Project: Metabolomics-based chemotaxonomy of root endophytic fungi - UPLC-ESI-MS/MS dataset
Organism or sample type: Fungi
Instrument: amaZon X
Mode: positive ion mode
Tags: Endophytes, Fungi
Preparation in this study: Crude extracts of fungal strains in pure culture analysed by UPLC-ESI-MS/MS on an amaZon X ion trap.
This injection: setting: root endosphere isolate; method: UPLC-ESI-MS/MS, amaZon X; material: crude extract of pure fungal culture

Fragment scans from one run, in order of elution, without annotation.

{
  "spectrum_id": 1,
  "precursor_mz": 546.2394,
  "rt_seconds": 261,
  "mz": [253.957, 279.909, 294.757, 322.727, 347.892, 385.955, 425.876, 437.945, 443.913, 444.855, 445.891, 451.923, 457.920, 458.939, 469.853, 473.829, 483.911, 484.938, 486.004, 499.958, 500.870, 501.044, 501.933, 502.407, 502.951, 525.979, 526.943, 527.943, 528.181, 528.948, 529.940],
  "intensity": [105, 104, 163, 121, 101, 103, 159, 115, 181, 445, 111, 137, 180, 141, 134, 114, 435, 444, 187, 233, 103, 135, 5742, 102, 1199, 306, 264, 10000, 331, 2764, 117]
}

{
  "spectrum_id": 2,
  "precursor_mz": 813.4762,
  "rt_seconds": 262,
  "mz": [483.982, 484.877, 500.069, 500.922, 501.942, 528.006, 544.067, 544.233, 545.055, 545.963, 546.145, 546.447, 546.896],
  "intensity": [105, 152, 115, 103, 2115, 2461, 1061, 228, 475, 10000, 1688, 191, 372]
}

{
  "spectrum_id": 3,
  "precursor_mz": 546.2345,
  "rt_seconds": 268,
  "mz": [167.897, 247.771, 248.241, 301.682, 385.928, 396.833, 399.896, 425.865, 432.833, 443.896, 445.899, 448.835, 453.865, 455.803, 457.897, 458.896, 459.958, 466.929, 474.771, 483.868, 484.803, 485.813, 486.056, 486.956, 488.119, 500.925, 501.556, 501.911, 502.932, 504.086, 526.990, 527.893, 528.327, 528.894, 529.236, 529.908],
  "intensity": [758, 324, 1132, 1312, 388, 258, 545, 561, 322, 646, 622, 394, 563, 342, 2054, 344, 254, 297, 251, 914, 515, 308, 1311, 764, 836, 1736, 416, 9282, 3743, 663, 335, 10000, 427, 3083, 446, 771]
}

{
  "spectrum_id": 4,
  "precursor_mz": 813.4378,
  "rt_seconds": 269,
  "mz": [434.053, 439.897, 447.429, 488.060, 501.880, 502.075, 502.856, 503.991, 509.803, 512.924, 518.039, 527.860, 528.034, 529.084, 529.410, 529.909, 530.283, 543.965, 544.927, 545.133, 546.002, 547.031, 549.152, 587.918, 588.617, 590.062, 625.398, 640.998, 665.023, 668.144, 678.116, 766.103, 769.272, 784.584, 785.022, 793.805],
  "intensity": [1290, 1023, 927, 1432, 1487, 1686, 1989, 1609, 842, 760, 969, 4705, 2473, 1375, 1591, 863, 709, 5200, 1393, 1293, 10000, 2101, 1201, 800, 854, 2786, 1385, 1331, 1379, 947, 845, 1390, 895, 1161, 1627, 778]
}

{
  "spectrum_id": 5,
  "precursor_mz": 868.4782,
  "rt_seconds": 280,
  "mz": [334.084, 367.240, 378.022, 382.107, 395.867, 409.897, 414.078, 414.256, 415.176, 505.804, 513.115, 542.741, 562.131, 569.772, 570.179, 583.897, 596.951, 601.147, 619.867, 721.397, 722.367, 722.553, 723.381, 724.363, 725.271, 736.272, 797.803, 802.178, 805.137, 819.054, 849.479, 850.297, 850.573, 852.418, 866.336, 866.505],
  "intensity": [307, 248, 281, 300, 696, 614, 2398, 1132, 889, 259, 312, 520, 763, 699, 241, 525, 257, 272, 225, 286, 10000, 1304, 6455, 2435, 258, 356, 1098, 434, 263, 346, 315, 303, 755, 372, 2030, 406]
}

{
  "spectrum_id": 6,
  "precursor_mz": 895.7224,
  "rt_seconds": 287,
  "mz": [328.897, 411.053, 424.058, 425.109, 441.048, 492.502, 510.803, 601.959, 604.210, 611.906, 612.184, 622.584, 630.523, 698.178, 733.274, 749.354, 749.612, 750.360, 750.572, 751.507, 794.119, 806.334, 831.224, 842.491, 847.147, 850.583, 850.838, 851.706, 852.460, 854.768, 856.992, 859.034, 861.023, 865.818, 877.272, 878.428],
  "intensity": [1428, 472, 1048, 504, 2711, 582, 1180, 444, 550, 699, 816, 447, 483, 891, 835, 10000, 884, 8137, 1275, 2451, 471, 754, 440, 476, 619, 830, 1422, 829, 453, 491, 588, 616, 419, 473, 528, 1027]
}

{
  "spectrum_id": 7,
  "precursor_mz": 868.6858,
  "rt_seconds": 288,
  "mz": [260.084, 378.181, 380.123, 389.866, 396.039, 398.960, 419.993, 488.147, 508.116, 515.096, 518.179, 524.991, 527.808, 537.903, 538.154, 573.495, 585.885, 602.116, 722.351, 723.294, 725.356, 728.303, 764.366, 777.459, 797.271, 804.117, 808.614, 808.989, 810.180, 833.054, 834.366, 839.366, 850.446, 851.500, 852.473, 853.455],
  "intensity": [172, 190, 236, 263, 412, 203, 282, 243, 242, 874, 240, 188, 263, 195, 256, 284, 230, 204, 1792, 593, 344, 225, 211, 304, 239, 289, 345, 201, 308, 201, 350, 198, 10000, 4185, 1506, 198]
}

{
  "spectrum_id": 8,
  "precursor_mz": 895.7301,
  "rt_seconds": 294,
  "mz": [335.773, 415.799, 418.954, 429.022, 433.084, 435.725, 456.522, 479.866, 499.071, 500.147, 546.803, 553.089, 572.834, 613.778, 638.003, 653.743, 654.334, 656.932, 672.050, 672.302, 672.681, 672.933, 673.232, 674.949, 690.467, 699.055, 750.428, 796.161, 831.100, 847.272, 859.834, 866.335, 877.266, 877.432, 878.260, 879.121],
  "intensity": [5513, 3433, 10000, 3132, 3135, 6831, 2368, 2484, 4780, 2607, 2379, 3267, 2395, 2209, 3342, 8145, 2239, 3123, 6118, 3113, 3535, 2380, 3516, 3582, 2471, 2216, 2651, 2627, 2239, 2703, 3059, 2554, 3689, 2739, 2905, 4954]
}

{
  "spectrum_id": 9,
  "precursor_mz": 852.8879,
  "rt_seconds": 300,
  "mz": [366.200, 380.207, 381.160, 398.148, 399.160, 400.154, 560.323, 561.376, 562.384, 706.440, 706.719, 707.399, 707.718, 708.420, 709.404, 850.715],
  "intensity": [108, 317, 112, 2913, 1081, 139, 177, 171, 110, 10000, 450, 8194, 165, 2189, 328, 159]
}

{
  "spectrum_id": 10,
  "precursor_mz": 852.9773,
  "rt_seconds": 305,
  "mz": [380.070, 398.176, 399.136, 400.124, 560.303, 561.546, 706.417, 706.802, 707.427, 707.671, 708.442, 709.387, 709.762, 807.210, 852.982],
  "intensity": [344, 3479, 1145, 204, 335, 215, 10000, 213, 9238, 411, 2242, 642, 240, 193, 297]
}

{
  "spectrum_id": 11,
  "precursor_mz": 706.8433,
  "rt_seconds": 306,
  "mz": [366.093, 366.294, 380.160, 381.114, 398.122, 398.413, 399.081, 399.168, 400.042, 545.115, 560.259, 560.573, 561.277, 561.618, 562.246],
  "intensity": [128, 292, 970, 216, 6157, 153, 1870, 312, 309, 105, 10000, 291, 3401, 131, 1161]
}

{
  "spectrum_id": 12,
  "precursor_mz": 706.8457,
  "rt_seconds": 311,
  "mz": [286.866, 318.335, 366.115, 367.167, 380.095, 381.211, 384.116, 398.132, 399.054, 401.178, 424.897, 441.920, 443.959, 453.990, 456.963, 488.368, 488.847, 527.147, 560.232, 560.590, 561.265, 561.516, 562.217, 562.458, 563.179, 602.397, 644.147, 675.054, 688.116, 688.341, 689.120, 690.084],
  "intensity": [178, 152, 437, 470, 307, 227, 839, 5171, 1110, 108, 106, 1509, 211, 120, 274, 182, 154, 106, 10000, 130, 2502, 175, 489, 315, 115, 117, 120, 148, 228, 223, 317, 142]
}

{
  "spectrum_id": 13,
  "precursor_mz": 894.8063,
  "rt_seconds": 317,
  "mz": [380.190, 388.962, 398.100, 399.164, 400.213, 402.084, 426.097, 427.083, 597.084, 690.388, 705.053, 706.359, 706.537, 707.460, 708.298, 734.453, 735.377, 736.480, 737.424, 748.354, 748.518, 749.413, 750.597, 751.334, 764.367, 765.490, 766.456, 830.266, 834.437, 834.761, 835.523, 836.554, 837.491, 849.336, 858.036, 859.112],
  "intensity": [1544, 962, 3881, 2198, 1331, 785, 1320, 998, 900, 813, 726, 5797, 2192, 7538, 1053, 9399, 8863, 2292, 840, 7625, 3220, 3483, 716, 794, 4156, 1296, 930, 722, 10000, 2288, 7719, 1517, 776, 786, 737, 926]
}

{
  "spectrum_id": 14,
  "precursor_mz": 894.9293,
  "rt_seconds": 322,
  "mz": [398.158, 399.141, 411.897, 472.960, 546.929, 560.178, 625.876, 628.969, 631.036, 644.129, 645.065, 659.460, 684.209, 688.394, 706.494, 707.335, 707.489, 708.335, 708.488, 734.355, 735.406, 740.960, 748.503, 749.404, 750.500, 765.453, 823.132, 834.487, 835.430, 835.684, 836.398, 856.867, 859.019, 876.303, 878.131, 878.571],
  "intensity": [4305, 2197, 1710, 969, 795, 913, 1119, 1625, 1972, 2105, 1741, 1212, 1049, 1934, 5059, 6504, 1088, 1823, 1218, 1760, 2055, 826, 3835, 5088, 1594, 1314, 855, 10000, 4316, 1026, 2897, 933, 1300, 2239, 936, 2675]
}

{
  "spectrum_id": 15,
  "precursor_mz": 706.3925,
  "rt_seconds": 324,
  "mz": [233.030, 250.928, 286.857, 291.865, 342.866, 384.054, 398.161, 399.157, 414.928, 436.772, 438.023, 440.891, 441.118, 441.881, 447.023, 453.866, 454.928, 457.045, 478.148, 512.934, 560.134, 560.352, 561.371, 562.178, 562.407, 590.116, 608.334, 623.928, 652.303, 669.084, 674.178, 675.317, 676.491, 688.274, 689.122, 691.148],
  "intensity": [2488, 2299, 4812, 1605, 1934, 4729, 2421, 3530, 1357, 1584, 2306, 5142, 3228, 3108, 1993, 2417, 1851, 7295, 1514, 2103, 10000, 4219, 5747, 2627, 1509, 1917, 1288, 2047, 3108, 3101, 2451, 3779, 1747, 2590, 5122, 1808]
}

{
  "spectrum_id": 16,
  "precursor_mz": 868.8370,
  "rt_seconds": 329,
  "mz": [380.164, 396.094, 414.072, 424.991, 509.959, 517.022, 600.053, 601.867, 604.042, 604.249, 616.924, 639.084, 650.866, 690.395, 704.201, 722.396, 723.451, 736.241, 781.396, 808.400, 809.289, 815.209, 821.997, 822.364, 823.034, 831.553, 836.395, 836.655, 837.472, 838.404, 849.533, 850.469, 851.464, 851.632, 852.401, 866.805],
  "intensity": [430, 857, 679, 287, 360, 400, 331, 375, 407, 298, 604, 339, 285, 367, 588, 1411, 343, 301, 438, 528, 369, 311, 447, 673, 769, 306, 8286, 448, 1973, 1176, 1107, 10000, 4670, 367, 1298, 350]
}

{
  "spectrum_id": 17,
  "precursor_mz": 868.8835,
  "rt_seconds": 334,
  "mz": [334.084, 403.070, 422.928, 436.975, 466.931, 490.683, 557.022, 559.202, 587.053, 600.147, 606.527, 606.967, 618.056, 655.303, 675.928, 730.021, 737.991, 742.303, 756.305, 791.212, 804.195, 817.991, 820.678, 823.214, 824.116, 836.404, 837.393, 840.240, 849.025, 849.201, 849.773, 850.146, 850.466, 851.242, 851.485, 852.611],
  "intensity": [1323, 1554, 1531, 2117, 1774, 1840, 1680, 2832, 1316, 1584, 2137, 1328, 1935, 1216, 1409, 1637, 1329, 1500, 1410, 1943, 1664, 1220, 1320, 1390, 1890, 2810, 1633, 1405, 1302, 3164, 1304, 1250, 10000, 4272, 3547, 2546]
}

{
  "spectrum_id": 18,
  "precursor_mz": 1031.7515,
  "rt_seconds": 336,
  "mz": [332.872, 359.827, 419.878, 420.875, 421.846, 440.022, 495.028, 511.082, 527.049, 528.955, 541.105, 542.011, 543.023, 544.931, 546.981, 547.951, 548.963, 556.233, 559.145, 635.928, 710.211, 732.242, 778.137, 781.043, 785.367, 863.241, 891.213, 959.805, 996.685, 1012.389, 1013.252, 1014.181],
  "intensity": [183, 569, 1758, 337, 748, 109, 119, 151, 117, 219, 102, 108, 170, 107, 10000, 2844, 3186, 124, 185, 214, 115, 147, 135, 134, 121, 219, 120, 126, 103, 131, 195, 168]
}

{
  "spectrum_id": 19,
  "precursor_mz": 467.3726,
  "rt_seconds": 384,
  "mz": [227.991, 244.909, 245.867, 246.864, 263.908, 265.709, 270.335, 278.866, 308.955, 320.053, 333.116, 345.990, 347.084, 364.972, 379.116, 381.146, 423.001, 447.847, 449.120],
  "intensity": [286, 10000, 948, 260, 154, 736, 920, 337, 103, 345, 714, 575, 623, 1262, 1003, 280, 765, 657, 585]
}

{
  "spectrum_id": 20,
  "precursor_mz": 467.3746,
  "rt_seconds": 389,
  "mz": [244.867, 245.200, 245.960, 294.897, 401.022, 409.178, 421.021, 424.049, 431.966, 440.178, 448.178, 449.061, 451.020],
  "intensity": [10000, 775, 2451, 2252, 5264, 5693, 781, 305, 5752, 1877, 2284, 2937, 1270]
}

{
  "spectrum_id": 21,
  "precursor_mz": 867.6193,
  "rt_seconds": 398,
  "mz": [260.991, 277.076, 292.799, 367.053, 371.930, 376.816, 377.122, 379.088, 379.969, 395.071, 408.928, 410.110, 413.085, 425.969, 462.091, 478.991, 509.199, 574.303, 587.931, 612.214, 619.976, 703.420, 704.240, 725.022, 739.258, 759.272, 792.284, 831.428, 832.364, 833.272, 834.026, 848.187, 848.410, 849.444, 850.178, 850.436],
  "intensity": [1309, 1078, 1377, 1199, 1070, 1479, 1353, 1023, 2368, 3821, 958, 2189, 2017, 852, 1111, 922, 881, 1677, 1948, 1506, 1180, 917, 1324, 886, 2001, 1142, 1522, 1111, 1331, 833, 1116, 1715, 1593, 10000, 1302, 3611]
}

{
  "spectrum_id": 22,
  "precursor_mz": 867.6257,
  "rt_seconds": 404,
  "mz": [253.029, 279.038, 329.784, 377.966, 398.773, 411.025, 412.059, 427.147, 427.709, 431.834, 432.952, 491.866, 502.960, 527.178, 540.805, 610.741, 665.053, 799.334, 803.178, 810.116, 818.210, 819.304, 820.337, 830.206, 831.636, 832.574, 835.142, 836.253, 838.506, 847.397, 848.201, 848.619, 849.410, 850.211, 850.450, 851.370],
  "intensity": [1334, 2693, 1395, 1855, 1169, 2314, 1539, 1410, 1198, 1354, 1237, 2119, 1846, 1617, 1437, 1536, 1718, 2351, 1107, 1469, 1746, 2076, 1428, 1932, 1517, 1190, 1101, 1809, 2888, 3154, 4233, 1343, 10000, 4297, 3699, 1694]
}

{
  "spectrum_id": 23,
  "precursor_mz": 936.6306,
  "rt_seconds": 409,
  "mz": [432.969, 463.040, 464.914, 465.968, 478.064, 479.058, 480.079, 481.104, 481.918, 493.050, 495.082, 509.114, 511.033, 536.247, 536.613, 536.837, 537.074, 537.241, 537.796, 538.146, 674.130, 709.057, 710.112, 711.109, 860.236, 861.383, 878.325, 879.308, 900.264, 901.206, 908.333, 916.155, 917.253, 918.326, 919.277, 920.369],
  "intensity": [697, 1642, 2174, 762, 706, 1781, 699, 3271, 2698, 689, 1385, 917, 777, 1039, 3950, 2352, 2153, 1172, 1595, 1086, 728, 706, 5581, 1963, 2649, 1293, 2959, 2117, 1331, 713, 741, 718, 2527, 10000, 6763, 1490]
}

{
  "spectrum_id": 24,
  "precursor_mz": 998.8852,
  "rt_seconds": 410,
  "mz": [493.058, 495.052, 507.977, 509.098, 510.088, 511.062, 512.068, 513.026, 523.148, 525.072, 526.058, 527.082, 546.059, 714.295, 754.282, 755.239, 756.295, 772.255, 834.315, 921.282, 922.421, 923.414, 924.357, 926.540, 940.479, 944.352, 945.399, 961.451, 962.365, 963.394, 964.367, 978.337, 979.456, 980.421, 981.386, 982.418],
  "intensity": [1132, 2189, 640, 2169, 1394, 3718, 850, 948, 870, 3821, 1021, 2021, 1396, 779, 6279, 3191, 1620, 1553, 640, 700, 3347, 1681, 1043, 654, 865, 933, 858, 1871, 10000, 6870, 1118, 855, 2854, 8311, 5503, 1571]
}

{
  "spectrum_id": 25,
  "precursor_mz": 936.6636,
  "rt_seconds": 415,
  "mz": [446.940, 447.858, 450.830, 453.032, 477.019, 477.210, 478.973, 479.343, 479.887, 481.045, 481.777, 493.018, 493.957, 495.063, 497.107, 511.146, 512.190, 513.112, 526.193, 707.366, 765.116, 791.299, 837.287, 850.429, 860.385, 879.179, 883.022, 885.241, 900.242, 904.248, 917.420, 918.000, 918.289, 918.466, 919.112, 919.280],
  "intensity": [4500, 967, 1197, 971, 2034, 1262, 4929, 829, 2440, 10000, 916, 1619, 991, 1776, 862, 1143, 1141, 1017, 1725, 930, 941, 805, 1321, 848, 958, 828, 977, 839, 1263, 901, 1570, 867, 2375, 1362, 1770, 1066]
}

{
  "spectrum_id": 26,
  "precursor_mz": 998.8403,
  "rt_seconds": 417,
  "mz": [481.224, 491.088, 493.088, 495.004, 495.179, 497.110, 508.989, 509.177, 511.081, 513.125, 523.003, 524.068, 524.928, 525.216, 526.021, 527.093, 528.026, 539.030, 540.043, 541.073, 572.587, 587.303, 594.149, 741.323, 852.335, 904.365, 944.459, 961.445, 962.427, 963.003, 963.409, 964.532, 979.425, 980.395, 981.415, 982.385],
  "intensity": [953, 1141, 2947, 3169, 970, 2410, 2590, 880, 10000, 1589, 1329, 1683, 1765, 1407, 1630, 3049, 1571, 2126, 1180, 1903, 1199, 1002, 859, 998, 925, 980, 1077, 1642, 4053, 880, 3855, 871, 6230, 4690, 5332, 2008]
}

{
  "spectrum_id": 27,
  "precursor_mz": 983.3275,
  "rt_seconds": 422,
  "mz": [459.036, 476.035, 477.111, 479.037, 480.050, 485.116, 493.062, 494.068, 495.042, 496.072, 497.162, 507.097, 509.021, 509.953, 511.078, 512.101, 513.062, 524.834, 525.071, 525.969, 527.075, 530.157, 543.054, 837.149, 930.301, 933.397, 946.466, 947.629, 948.272, 963.330, 964.258, 965.088, 965.364, 965.542, 965.991, 966.409],
  "intensity": [1392, 1083, 1758, 1359, 1123, 1094, 5620, 1621, 10000, 2590, 1514, 3176, 1770, 2458, 6094, 2166, 2268, 1241, 1547, 1041, 5815, 1758, 1433, 1201, 1043, 1075, 2527, 1135, 1176, 3894, 3816, 3362, 3611, 1484, 1509, 5737]
}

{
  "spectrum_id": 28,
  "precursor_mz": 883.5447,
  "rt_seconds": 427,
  "mz": [409.032, 410.955, 413.134, 419.959, 427.053, 428.116, 429.086, 430.101, 439.988, 440.945, 449.713, 459.117, 461.163, 505.988, 539.241, 557.050, 591.233, 592.275, 677.713, 687.147, 707.275, 727.266, 737.219, 795.210, 800.343, 806.558, 808.398, 820.398, 822.409, 828.441, 835.230, 837.269, 850.226, 865.357, 865.580, 866.325],
  "intensity": [431, 1304, 416, 463, 472, 392, 10000, 2246, 370, 474, 373, 587, 454, 529, 382, 428, 4119, 847, 628, 473, 462, 419, 1014, 407, 428, 503, 634, 401, 528, 739, 864, 385, 646, 830, 630, 609]
}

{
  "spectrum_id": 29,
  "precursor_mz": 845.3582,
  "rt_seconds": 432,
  "mz": [327.025, 328.023, 354.966, 355.980, 366.983, 389.078, 423.013, 424.023, 478.995, 495.162],
  "intensity": [461, 200, 6035, 620, 101, 208, 10000, 1411, 246, 173]
}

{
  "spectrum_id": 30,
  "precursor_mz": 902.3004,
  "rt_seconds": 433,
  "mz": [402.869, 404.898, 419.801, 442.102, 443.013, 445.008, 446.909, 447.897, 448.866, 460.883, 461.101, 462.115, 462.999, 476.979, 478.885, 479.172, 479.975, 481.086, 522.116, 552.896, 553.124, 555.375, 569.928, 639.959, 727.991, 791.898, 821.491, 834.990, 838.039, 866.511, 871.484, 882.400, 883.414, 884.311, 885.176, 885.342],
  "intensity": [1309, 865, 969, 913, 2106, 10000, 5542, 1873, 862, 825, 998, 759, 2430, 2539, 4614, 2266, 2822, 5200, 798, 3745, 760, 1727, 857, 866, 677, 1006, 694, 732, 1632, 767, 761, 887, 1626, 1498, 964, 953]
}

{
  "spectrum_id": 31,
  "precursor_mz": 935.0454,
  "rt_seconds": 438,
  "mz": [408.124, 434.889, 441.870, 446.919, 447.906, 461.028, 462.053, 463.054, 464.068, 475.027, 476.055, 477.011, 479.013, 480.010, 481.142, 482.153, 482.985, 484.039, 493.016, 495.083, 509.000, 511.159, 605.993, 778.116, 780.709, 816.522, 870.648, 889.241, 898.410, 900.069, 915.367, 916.091, 916.422, 917.197, 917.424, 918.356],
  "intensity": [318, 304, 303, 956, 456, 568, 371, 1185, 382, 1143, 342, 1417, 10000, 1700, 877, 458, 728, 303, 672, 1080, 650, 456, 354, 290, 316, 283, 328, 346, 402, 580, 997, 297, 739, 465, 428, 536]
}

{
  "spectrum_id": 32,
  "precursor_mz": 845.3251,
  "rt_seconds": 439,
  "mz": [250.840, 334.954, 350.896, 351.890, 352.957, 376.979, 392.022, 392.928, 402.953, 407.055, 417.026, 420.741, 432.932, 433.938, 434.948, 440.928, 494.839, 497.115, 515.952, 519.959, 527.090, 529.141, 534.652, 683.223, 735.178, 800.366, 807.117, 808.866, 813.322, 825.373, 826.064, 826.372, 827.226, 827.523, 828.097, 829.775],
  "intensity": [201, 296, 530, 189, 248, 220, 311, 235, 240, 245, 182, 231, 10000, 7832, 1483, 210, 482, 227, 420, 225, 213, 231, 234, 373, 350, 250, 451, 319, 202, 1256, 261, 1062, 632, 478, 498, 228]
}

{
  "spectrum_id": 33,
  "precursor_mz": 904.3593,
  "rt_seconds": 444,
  "mz": [428.022, 432.962, 446.863, 463.015, 464.830, 465.083, 476.979, 479.081, 481.848, 482.913, 493.050, 494.072, 495.041, 498.915, 500.128, 501.084, 536.411, 537.497, 604.186, 670.085, 691.233, 692.044, 858.294, 859.319, 861.941, 862.457, 863.425, 867.479, 870.321, 872.230, 884.439, 885.521, 886.362, 887.231, 887.466, 896.899],
  "intensity": [822, 10000, 2197, 6255, 959, 2695, 1066, 2615, 1763, 995, 2515, 1487, 6982, 2644, 1487, 1273, 1263, 884, 859, 865, 1024, 985, 1444, 1085, 1001, 2642, 1501, 1334, 1058, 1310, 1709, 3640, 4211, 3232, 2489, 1383]
}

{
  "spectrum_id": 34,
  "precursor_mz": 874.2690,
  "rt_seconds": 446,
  "mz": [350.897, 385.006, 414.915, 424.986, 432.925, 433.938, 436.995, 442.133, 460.973, 462.035, 462.946, 464.022, 465.077, 466.027, 468.894, 470.029, 472.011, 512.897, 525.928, 542.765, 718.746, 738.280, 739.295, 741.120, 814.382, 828.196, 836.264, 843.249, 845.366, 854.305, 854.516, 855.330, 856.026, 856.372, 857.457, 858.491],
  "intensity": [334, 403, 414, 393, 10000, 1437, 561, 507, 345, 477, 1936, 340, 5659, 570, 552, 339, 479, 365, 515, 392, 339, 381, 733, 357, 438, 385, 608, 374, 500, 739, 652, 434, 704, 1016, 1321, 424]
}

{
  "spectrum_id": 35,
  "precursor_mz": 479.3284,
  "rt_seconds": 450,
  "mz": [169.833, 203.959, 231.740, 241.042, 244.133, 244.949, 245.963, 246.911, 250.028, 252.958, 255.022, 256.945, 268.834, 269.057, 347.178, 367.927, 372.989, 377.022, 379.053, 388.991, 402.857, 403.083, 404.833, 405.121, 406.953, 416.987, 418.024, 421.927, 431.053, 434.983, 435.845, 436.046, 436.834, 459.053, 460.897, 462.119],
  "intensity": [161, 631, 587, 727, 605, 3711, 3909, 573, 620, 235, 309, 7148, 282, 571, 429, 304, 221, 177, 252, 574, 854, 346, 196, 240, 775, 1387, 1071, 456, 291, 10000, 1203, 1209, 597, 550, 345, 778]
}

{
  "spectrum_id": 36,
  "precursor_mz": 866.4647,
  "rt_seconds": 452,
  "mz": [337.943, 357.926, 408.090, 408.919, 425.131, 425.994, 426.957, 436.897, 437.987, 458.879, 462.013, 462.967, 463.150, 463.932, 464.933, 478.982, 481.884, 482.925, 495.893, 615.023, 633.144, 760.584, 762.352, 784.345, 821.246, 829.444, 830.512, 831.464, 835.266, 836.180, 837.213, 847.291, 848.059, 848.451, 848.946, 849.317],
  "intensity": [2103, 3057, 3203, 3459, 10000, 9048, 1593, 1807, 1534, 1879, 2200, 4519, 3667, 2566, 6538, 3079, 7407, 1658, 2185, 1571, 2429, 1671, 2546, 1768, 1721, 1589, 2590, 3494, 2380, 2854, 1688, 3464, 3730, 4077, 2952, 7539]
}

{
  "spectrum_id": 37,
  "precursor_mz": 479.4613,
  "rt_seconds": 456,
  "mz": [246.981, 247.865, 256.901, 284.928, 314.959, 338.052, 365.116, 382.834, 419.959, 432.962, 434.116, 435.009, 437.022, 460.866, 461.182, 462.991, 463.257, 464.114],
  "intensity": [244, 3354, 3723, 3340, 3113, 1892, 6421, 2693, 798, 1536, 5073, 330, 5493, 2798, 4592, 1874, 9600, 10000]
}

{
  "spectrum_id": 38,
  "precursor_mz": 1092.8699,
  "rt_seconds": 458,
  "mz": [357.863, 359.035, 425.990, 427.039, 491.928, 521.077, 529.165, 536.006, 623.205, 635.171, 706.295, 726.118, 794.292, 810.366, 826.898, 827.980, 828.280, 829.945, 854.305, 855.518, 856.451, 859.310, 992.834, 1005.522, 1012.340, 1019.116, 1029.149, 1055.470, 1056.121, 1057.256, 1058.273, 1073.361, 1073.669, 1074.346, 1075.415, 1076.593],
  "intensity": [1831, 958, 10000, 1549, 782, 1322, 927, 934, 1056, 1057, 804, 791, 1030, 944, 839, 1003, 1110, 1455, 806, 764, 969, 897, 1162, 813, 1775, 812, 829, 919, 834, 1360, 986, 2135, 1163, 2593, 1470, 959]
}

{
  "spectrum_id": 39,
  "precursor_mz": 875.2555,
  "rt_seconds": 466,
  "mz": [270.834, 400.711, 420.060, 433.898, 437.044, 438.058, 443.522, 459.022, 459.967, 460.771, 461.151, 478.953, 479.838, 500.397, 501.076, 519.135, 535.120, 536.176, 537.057, 554.989, 636.116, 713.177, 746.303, 821.323, 822.293, 837.135, 837.403, 839.271, 840.375, 841.312, 845.158, 855.413, 856.360, 856.919, 857.420, 858.325],
  "intensity": [204, 225, 217, 183, 687, 189, 184, 186, 182, 220, 310, 490, 388, 223, 493, 252, 262, 213, 370, 201, 197, 188, 181, 1731, 934, 202, 233, 392, 280, 245, 190, 10000, 4915, 225, 2266, 732]
}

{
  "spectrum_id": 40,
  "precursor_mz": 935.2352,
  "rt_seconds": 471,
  "mz": [286.934, 327.960, 418.805, 436.988, 438.948, 455.959, 461.070, 475.998, 478.011, 478.543, 479.011, 479.945, 480.140, 481.055, 482.094, 483.154, 494.601, 517.330, 518.207, 519.112, 519.964, 520.178, 521.041, 522.025, 683.998, 772.776, 775.241, 799.371, 872.198, 897.285, 898.352, 915.462, 916.371, 917.114, 917.318, 918.382],
  "intensity": [656, 261, 397, 769, 262, 254, 488, 705, 402, 564, 10000, 1517, 288, 1132, 620, 373, 262, 266, 490, 960, 592, 797, 3740, 626, 313, 323, 317, 286, 602, 383, 670, 695, 1121, 629, 668, 776]
}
